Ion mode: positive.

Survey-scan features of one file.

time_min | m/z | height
13.94 | 640.283 | 7.0e1
13.94 | 658.492 | 5.5e1
13.94 | 859.490 | 4.4e1
13.94 | 223.988 | 3.9e1
13.94 | 685.270 | 3.8e1
13.94 | 675.418 | 3.3e1
13.95 | 870.562 | 5.3e1
13.95 | 512.239 | 3.8e1
13.95 | 291.194 | 3.3e1
13.96 | 145.956 | 4.1e1
13.96 | 435.283 | 3.9e1
13.96 | 697.322 | 3.6e1
13.96 | 355.286 | 3.3e1
13.97 | 514.353 | 5.8e1
13.97 | 778.482 | 4.4e1
13.97 | 753.288 | 4.4e1
13.97 | 837.422 | 3.4e1
13.98 | 875.501 | 1.1e2
13.98 | 417.195 | 4.6e1
13.98 | 772.397 | 3.7e1
13.98 | 685.284 | 3.5e1
13.99 | 623.390 | 1.0e2
13.99 | 843.482 | 8.1e1
13.99 | 625.439 | 7.2e1
13.99 | 532.369 | 7.1e1
13.99 | 632.409 | 6.6e1
13.99 | 823.442 | 5.7e1
13.99 | 887.412 | 5.5e1
13.99 | 657.464 | 5.2e1
13.99 | 558.386 | 5.1e1
13.99 | 805.500 | 4.5e1
13.99 | 613.391 | 3.3e1
13.99 | 725.464 | 3.3e1
14.00 | 687.295 | 9.0e1
14.00 | 672.296 | 8.0e1
14.00 | 670.291 | 5.7e1
14.00 | 731.391 | 4.7e1
14.00 | 470.285 | 4.6e1
14.00 | 499.232 | 4.6e1
14.00 | 964.529 | 4.4e1
